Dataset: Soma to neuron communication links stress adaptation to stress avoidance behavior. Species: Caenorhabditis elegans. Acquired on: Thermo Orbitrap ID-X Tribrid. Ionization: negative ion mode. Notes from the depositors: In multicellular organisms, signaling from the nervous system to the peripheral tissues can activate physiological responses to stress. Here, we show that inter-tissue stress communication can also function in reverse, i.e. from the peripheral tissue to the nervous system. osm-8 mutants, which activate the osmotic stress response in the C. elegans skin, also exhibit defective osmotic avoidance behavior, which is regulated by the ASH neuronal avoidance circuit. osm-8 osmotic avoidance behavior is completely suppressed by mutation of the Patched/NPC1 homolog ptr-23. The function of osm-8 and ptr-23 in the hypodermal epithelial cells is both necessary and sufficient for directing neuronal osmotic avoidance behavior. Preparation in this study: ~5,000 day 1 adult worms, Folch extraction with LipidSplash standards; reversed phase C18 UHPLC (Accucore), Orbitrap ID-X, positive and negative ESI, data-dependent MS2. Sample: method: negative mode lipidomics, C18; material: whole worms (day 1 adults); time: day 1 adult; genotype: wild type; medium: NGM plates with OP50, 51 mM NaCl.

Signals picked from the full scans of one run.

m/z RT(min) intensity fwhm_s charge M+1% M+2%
413.218 7.09 1.2e5 638 - - -
337.236 7.12 5.9e4 78 - - -
270.252 7.12 4.7e4 59 - - -
415.343 7.15 1.7e5 9 1 39 -
756.518 7.15 1.2e5 11 1 34 -
778.502 7.15 9.9e4 6 1 51 -
379.283 7.15 9.0e4 6 - - -
930.547 7.15 8.6e4 8 - - -
780.517 7.15 6.3e4 8 - - -
776.544 7.15 6.0e4 17 - - -
435.187 7.15 4.5e4 12 - - -
731.465 7.17 1.6e5 8 1 57 -
561.292 7.17 6.8e4 379 - - -
618.477 7.20 1.3e5 8 - - -
503.214 7.20 1.1e5 29 - - -
416.237 7.20 5.4e4 55 - - -
551.271 7.20 4.4e4 58 - - -
379.234 7.20 4.4e4 9 - - -
507.367 7.22 3.2e5 8 1 28 -
531.281 7.22 1.1e5 108 - - -
501.234 7.22 7.8e4 33 - - -
890.537 7.22 6.3e4 12 - - -
261.171 7.22 5.8e4 157 - - -
968.562 7.25 3.9e5 17 1 60 -
423.384 7.25 2.0e5 9 1 21 -
317.197 7.25 1.3e5 714 - - -
397.332 7.25 1.0e5 17 - - -
517.229 7.25 6.8e4 84 - - -
693.449 7.25 6.4e4 9 - - -
886.514 7.25 5.9e4 8 - - -
459.296 7.25 5.7e4 110 - - -
314.010 7.25 5.5e4 78 - - -
404.201 7.25 5.5e4 58 - - -
467.338 7.25 5.4e4 43 - - -
549.328 7.25 5.2e4 38 - - -
453.358 7.25 4.5e4 56 - - -
872.544 7.27 1.4e5 12 1 62 -
858.586 7.27 1.4e5 8 - - -
367.249 7.27 7.9e4 126 - - -
591.339 7.27 6.0e4 64 - - -
295.155 7.27 5.4e4 46 - - -
682.445 7.27 5.0e4 9 - - -
459.187 7.27 5.0e4 55 - - -
368.317 7.30 1.1e5 8 - - -
281.103 7.30 4.8e4 20 - - -
786.507 7.32 2.9e5 11 1 46 14
889.534 7.32 7.8e4 14 - - -
782.497 7.32 6.9e4 6 - - -
561.328 7.32 6.2e4 297 - - -
601.505 7.35 1.2e5 8 - - -
970.569 7.35 7.9e4 14 - - -
543.317 7.35 4.8e4 11 - - -
1050.566 7.35 4.8e4 12 - - -
855.502 7.37 2.2e5 8 1 55 -
414.359 7.37 1.1e5 6 - - -
862.516 7.37 5.2e4 14 - - -
457.426 7.40 2.6e5 9 1 22 -
801.471 7.40 1.1e5 8 1 64 -
756.518 7.40 9.1e4 8 - - -
357.119 7.40 5.1e4 9 - - -
349.187 7.40 4.8e4 67 - - -
963.520 7.42 1.4e5 6 - - -
892.531 7.45 2.0e5 9 1 46 -
760.513 7.45 7.3e4 11 - - -
583.458 7.45 5.9e4 6 - - -
395.192 7.45 5.6e4 70 - - -
357.264 7.45 5.5e4 82 - - -
305.124 7.45 5.3e4 158 - - -
813.504 7.45 4.9e4 11 - - -
758.533 7.48 1.2e5 9 1 43 -
448.227 7.50 5.3e4 70 - - -
323.150 7.50 4.7e4 84 - - -
720.460 7.53 1.6e5 8 - - -
918.547 7.53 1.4e5 14 1 74 -
258.106 7.53 5.4e4 175 - - -
944.562 7.55 7.6e4 6 - - -
346.159 7.55 5.2e4 221 - - -
477.270 7.58 1.5e5 311 - - -
445.208 7.58 1.5e5 779 - - -
316.148 7.58 6.7e4 282 - - -
485.239 7.58 6.5e4 142 - - -
491.213 7.58 5.6e4 152 - - -
274.101 7.58 5.0e4 72 - - -
345.119 7.58 5.0e4 27 - - -
321.192 7.58 5.0e4 88 - - -
362.190 7.58 4.7e4 18 - - -
411.239 7.58 4.5e4 79 - - -
812.523 7.60 2.0e5 9 1 66 -
601.505 7.60 1.7e5 9 - - -
757.481 7.60 1.3e5 8 - - -
762.506 7.60 5.9e4 8 - - -
474.242 7.60 4.8e4 23 - - -
399.311 7.60 4.5e4 23 - - -
589.287 7.60 4.5e4 82 - - -
910.581 7.63 1.2e5 11 1 67 -
311.150 7.63 1.1e5 438 - - -
375.239 7.63 7.9e4 101 - - -
499.255 7.63 7.0e4 190 - - -
376.169 7.63 6.2e4 311 - - -
391.233 7.63 5.9e4 224 - - -
